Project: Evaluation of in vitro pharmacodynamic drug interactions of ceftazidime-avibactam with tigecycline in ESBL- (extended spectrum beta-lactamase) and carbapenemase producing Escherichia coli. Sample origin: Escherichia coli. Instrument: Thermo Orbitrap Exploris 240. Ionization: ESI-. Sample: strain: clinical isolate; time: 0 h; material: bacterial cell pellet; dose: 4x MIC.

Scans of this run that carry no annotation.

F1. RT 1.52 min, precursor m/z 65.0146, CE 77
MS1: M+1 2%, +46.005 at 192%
(64.0068 35)
(65.0146 1000)

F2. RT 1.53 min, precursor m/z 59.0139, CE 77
(44.7834 356)
(59.0139 1000)

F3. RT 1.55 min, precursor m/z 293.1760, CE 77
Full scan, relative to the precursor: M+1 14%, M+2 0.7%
(71.0140 69)
(192.1158 65)
(220.1470 510)
(221.1549 1000)
(236.1056 695)
(274.8811 60)
(293.1785 60)

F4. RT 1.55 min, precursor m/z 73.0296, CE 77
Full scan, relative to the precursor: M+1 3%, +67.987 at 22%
(72.9932 27)
(73.0296 1000)

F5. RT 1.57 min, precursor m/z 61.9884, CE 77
(45.9935 68)
(61.9885 1000)

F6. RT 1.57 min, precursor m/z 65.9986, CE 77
(57.0271 18)
(65.9986 1000)

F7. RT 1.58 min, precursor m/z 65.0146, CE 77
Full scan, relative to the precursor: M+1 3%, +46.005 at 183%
(64.0068 29)
(65.0146 1000)

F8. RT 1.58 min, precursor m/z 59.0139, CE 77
(46.7404 320)
(59.0139 1000)

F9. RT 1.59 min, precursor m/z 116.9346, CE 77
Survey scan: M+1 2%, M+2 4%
(90.0100 28)
(99.9259 286)
(116.9366 1000)

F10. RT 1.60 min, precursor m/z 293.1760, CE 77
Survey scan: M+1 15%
(71.0140 77)
(114.9365 81)
(192.1155 69)
(194.9743 122)
(203.8688 98)
(220.1470 498)
(221.1549 1000)
(236.1056 714)
(293.1788 48)

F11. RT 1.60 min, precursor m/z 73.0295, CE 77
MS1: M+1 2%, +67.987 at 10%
(73.0296 1000)

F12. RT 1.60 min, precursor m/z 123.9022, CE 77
(41.0146 43)
(82.0297 15)
(82.0410 32)
(96.0452 11)
(123.9023 1000)

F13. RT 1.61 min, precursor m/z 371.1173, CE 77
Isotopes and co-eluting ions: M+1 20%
(57.8257 786)
(93.1866 1000)
(112.5286 841)

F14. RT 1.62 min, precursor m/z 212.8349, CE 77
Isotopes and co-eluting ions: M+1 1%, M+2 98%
(114.9364 1000)
(123.9022 351)
(212.8355 107)

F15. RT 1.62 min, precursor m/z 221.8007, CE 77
(123.9022 1000)
(221.8005 145)

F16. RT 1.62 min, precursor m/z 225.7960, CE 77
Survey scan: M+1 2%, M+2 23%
(123.9022 267)
(125.9000 1000)
(127.8980 237)
(225.7958 189)

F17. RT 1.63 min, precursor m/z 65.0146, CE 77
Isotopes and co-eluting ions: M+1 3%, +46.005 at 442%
(64.0068 29)
(65.0146 1000)

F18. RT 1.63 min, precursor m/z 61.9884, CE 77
(45.9935 76)
(61.9885 1000)

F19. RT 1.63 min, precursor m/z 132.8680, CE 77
(65.0146 32)
(91.0301 14)
(105.9192 10)
(132.8681 1000)

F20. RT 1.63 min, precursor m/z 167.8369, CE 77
(132.8681 1000)
(167.8369 102)

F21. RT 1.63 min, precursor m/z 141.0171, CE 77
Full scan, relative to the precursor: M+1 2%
(59.0139 1000)

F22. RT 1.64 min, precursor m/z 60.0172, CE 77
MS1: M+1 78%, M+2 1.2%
(59.9855 11)
(60.0173 1000)

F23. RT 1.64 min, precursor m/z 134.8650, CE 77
(66.0347 13)
(99.9260 46)
(105.9663 11)
(134.8656 1000)

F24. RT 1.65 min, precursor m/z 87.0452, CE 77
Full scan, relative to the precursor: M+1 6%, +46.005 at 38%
(87.0453 1000)

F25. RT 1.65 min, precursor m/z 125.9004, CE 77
(44.5092 26)
(99.3594 21)
(99.4808 23)
(109.0250 26)
(116.8741 25)
(123.2911 26)
(125.9000 1000)

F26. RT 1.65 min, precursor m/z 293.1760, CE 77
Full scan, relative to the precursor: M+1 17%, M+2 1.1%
(71.0140 68)
(96.9605 65)
(192.1158 84)
(220.1470 530)
(221.1549 1000)
(236.1054 540)
(293.1795 81)

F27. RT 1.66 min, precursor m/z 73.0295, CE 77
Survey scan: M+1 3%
(73.0296 1000)

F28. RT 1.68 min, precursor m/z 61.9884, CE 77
(45.9935 71)
(61.9885 1000)

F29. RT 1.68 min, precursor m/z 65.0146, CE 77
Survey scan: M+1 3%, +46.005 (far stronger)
(64.0068 29)
(65.0146 1000)

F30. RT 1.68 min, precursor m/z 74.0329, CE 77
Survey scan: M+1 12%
(74.0329 1000)

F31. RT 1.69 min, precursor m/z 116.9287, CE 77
(47.6869 29)
(59.8459 28)
(67.2767 32)
(90.0101 37)
(99.9259 379)
(116.9285 1000)

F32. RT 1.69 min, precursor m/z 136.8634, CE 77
(53.0137 32)
(93.0349 43)
(136.8630 1000)

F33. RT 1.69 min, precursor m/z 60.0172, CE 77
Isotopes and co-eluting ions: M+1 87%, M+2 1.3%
(60.0173 1000)

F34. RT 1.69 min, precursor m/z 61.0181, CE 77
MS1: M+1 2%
(61.0182 1000)

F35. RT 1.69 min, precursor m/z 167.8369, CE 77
(132.8681 1000)
(167.8375 116)

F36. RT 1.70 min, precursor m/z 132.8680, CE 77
(65.0148 14)
(86.8700 11)
(106.0405 12)
(110.9061 10)
(132.8681 1000)

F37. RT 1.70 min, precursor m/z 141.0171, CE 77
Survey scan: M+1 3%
(59.0139 1000)

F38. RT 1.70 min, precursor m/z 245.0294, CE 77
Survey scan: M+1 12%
(111.0202 1000)

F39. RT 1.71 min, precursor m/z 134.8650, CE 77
(134.8656 1000)
(134.8941 129)

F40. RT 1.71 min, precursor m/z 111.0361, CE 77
(41.9986 1000)

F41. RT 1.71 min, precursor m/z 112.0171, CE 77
(41.9986 1000)
(42.9957 115)
(43.0020 316)

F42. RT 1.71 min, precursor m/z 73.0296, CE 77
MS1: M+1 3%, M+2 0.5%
(73.0296 1000)

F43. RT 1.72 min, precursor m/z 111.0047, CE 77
(41.9986 1000)

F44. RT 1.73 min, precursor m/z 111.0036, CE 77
(41.9986 1000)

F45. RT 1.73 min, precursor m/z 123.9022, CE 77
(41.0146 143)
(62.4858 44)
(80.7170 49)
(82.0411 115)
(111.4662 48)
(113.6247 43)
(118.6867 45)
(123.9022 1000)

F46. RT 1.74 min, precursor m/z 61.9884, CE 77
(45.9935 77)
(61.9885 1000)

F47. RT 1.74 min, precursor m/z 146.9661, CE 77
(61.9884 1000)
(70.9762 55)
(76.8220 55)

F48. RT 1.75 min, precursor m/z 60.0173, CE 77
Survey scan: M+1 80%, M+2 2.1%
(60.0173 1000)

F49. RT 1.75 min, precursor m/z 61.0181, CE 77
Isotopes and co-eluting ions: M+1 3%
(61.0181 1000)

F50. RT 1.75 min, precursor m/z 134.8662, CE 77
(99.9258 11)
(120.8945 8)
(134.8656 1000)

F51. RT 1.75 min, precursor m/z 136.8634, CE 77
(59.0141 48)
(93.0457 40)
(136.8630 1000)

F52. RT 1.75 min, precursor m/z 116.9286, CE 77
(73.0301 52)
(98.8537 52)
(99.9262 328)
(116.9287 1000)

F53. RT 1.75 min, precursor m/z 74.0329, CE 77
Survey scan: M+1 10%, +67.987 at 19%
(41.8762 91)
(74.0330 1000)

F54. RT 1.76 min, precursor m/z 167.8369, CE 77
(132.8681 1000)
(167.8364 144)

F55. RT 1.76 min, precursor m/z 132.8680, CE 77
(65.0146 34)
(78.0918 11)
(97.8690 12)
(106.0413 23)
(132.8680 1000)

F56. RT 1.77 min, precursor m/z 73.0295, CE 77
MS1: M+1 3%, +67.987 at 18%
(73.0296 1000)

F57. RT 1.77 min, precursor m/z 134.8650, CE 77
(61.9942 14)
(66.0767 16)
(109.9454 18)
(134.8656 1000)

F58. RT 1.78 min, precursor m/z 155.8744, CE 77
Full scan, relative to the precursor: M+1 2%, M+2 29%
(57.9758 1000)
(155.8743 409)

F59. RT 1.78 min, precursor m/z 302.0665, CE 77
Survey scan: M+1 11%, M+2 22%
(56.5056 948)
(57.2812 965)
(136.6257 984)
(174.9413 1000)

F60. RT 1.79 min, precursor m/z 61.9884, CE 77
(45.9935 54)
(61.9885 1000)

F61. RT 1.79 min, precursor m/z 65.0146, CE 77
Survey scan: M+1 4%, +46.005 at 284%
(64.0067 32)
(65.0146 1000)

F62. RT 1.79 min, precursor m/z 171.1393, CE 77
(134.8655 276)
(171.1392 1000)

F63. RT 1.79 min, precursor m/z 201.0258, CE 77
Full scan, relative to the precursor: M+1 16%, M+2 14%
(47.3805 97)
(59.0140 1000)
(64.3522 103)
(77.5598 109)
(95.7672 125)

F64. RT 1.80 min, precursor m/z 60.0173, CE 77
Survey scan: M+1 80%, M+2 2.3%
(60.0173 1000)

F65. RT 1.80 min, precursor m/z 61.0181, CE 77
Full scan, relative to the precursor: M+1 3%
(53.9367 6)
(61.0181 1000)

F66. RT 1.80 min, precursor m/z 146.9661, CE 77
(45.9935 59)
(57.9758 102)
(61.9885 1000)

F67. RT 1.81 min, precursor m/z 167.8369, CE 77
(132.8681 1000)
(167.8369 130)

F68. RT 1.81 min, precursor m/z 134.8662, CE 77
(88.8857 14)
(92.9129 12)
(134.8656 1000)

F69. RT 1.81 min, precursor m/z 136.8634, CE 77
(136.8631 1000)
(136.8924 137)
(137.1052 117)

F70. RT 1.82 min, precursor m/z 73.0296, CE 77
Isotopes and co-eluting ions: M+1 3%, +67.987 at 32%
(73.0296 1000)

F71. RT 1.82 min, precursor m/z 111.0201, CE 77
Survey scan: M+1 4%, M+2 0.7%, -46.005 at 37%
(41.9986 1000)
(111.0202 644)

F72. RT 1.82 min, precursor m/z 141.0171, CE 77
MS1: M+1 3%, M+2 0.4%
(59.0139 1000)

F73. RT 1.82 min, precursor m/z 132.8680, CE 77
(65.0147 16)
(87.8661 13)
(132.8681 1000)

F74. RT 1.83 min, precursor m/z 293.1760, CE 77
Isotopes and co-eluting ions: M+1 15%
(71.0141 76)
(192.1156 113)
(220.1471 548)
(221.1550 1000)
(221.1826 53)
(236.1054 557)
(274.8815 93)
(293.1771 54)

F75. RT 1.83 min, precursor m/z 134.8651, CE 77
(75.8753 9)
(99.9268 12)
(107.9871 10)
(134.8656 1000)

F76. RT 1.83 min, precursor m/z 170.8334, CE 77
(61.0239 636)
(79.9576 1000)

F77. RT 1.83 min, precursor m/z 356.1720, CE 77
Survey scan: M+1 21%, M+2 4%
(56.6844 774)
(56.8279 1000)
(66.4897 727)
(119.1357 868)
(164.1888 769)
(240.1181 774)

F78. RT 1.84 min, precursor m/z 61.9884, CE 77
(45.9935 68)
(61.9885 1000)

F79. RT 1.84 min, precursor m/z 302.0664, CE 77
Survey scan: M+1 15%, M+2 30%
(66.7253 992)
(77.2789 928)
(81.0828 948)
(97.5447 915)
(162.1233 917)
(165.4157 1000)
(190.6308 948)
(218.4693 882)

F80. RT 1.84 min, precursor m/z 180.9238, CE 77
(73.3952 131)
(83.0250 1000)
(90.4991 137)
(95.2548 165)
(178.1685 151)
(180.9245 197)

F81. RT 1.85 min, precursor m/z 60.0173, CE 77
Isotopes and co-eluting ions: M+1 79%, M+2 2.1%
(60.0173 1000)

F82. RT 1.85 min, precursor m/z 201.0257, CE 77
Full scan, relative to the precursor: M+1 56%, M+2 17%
(57.2649 109)
(59.0138 1000)
(75.8531 87)
(86.2486 101)
(111.1688 94)
(187.3706 89)

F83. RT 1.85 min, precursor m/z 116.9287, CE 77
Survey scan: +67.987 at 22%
(47.0347 43)
(99.9259 348)
(114.9696 39)
(116.9287 1000)

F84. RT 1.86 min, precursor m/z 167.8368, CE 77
(94.7488 40)
(132.8680 1000)
(167.8367 142)

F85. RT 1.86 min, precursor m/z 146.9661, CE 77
(45.9935 40)
(61.9885 1000)
(94.9898 41)

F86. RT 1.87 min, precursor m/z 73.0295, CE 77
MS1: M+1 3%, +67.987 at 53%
(73.0296 1000)

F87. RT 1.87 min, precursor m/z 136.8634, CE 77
(53.0799 22)
(89.0493 23)
(136.8630 1000)

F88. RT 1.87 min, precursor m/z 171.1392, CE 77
(79.9573 924)
(171.1400 1000)

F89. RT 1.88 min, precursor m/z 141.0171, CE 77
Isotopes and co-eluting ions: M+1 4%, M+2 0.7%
(59.0139 1000)

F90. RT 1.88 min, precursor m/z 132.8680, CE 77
(65.0146 18)
(78.8886 9)
(100.8456 10)
(132.8681 1000)

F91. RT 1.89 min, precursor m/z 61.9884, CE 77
(45.9935 71)
(61.9885 1000)
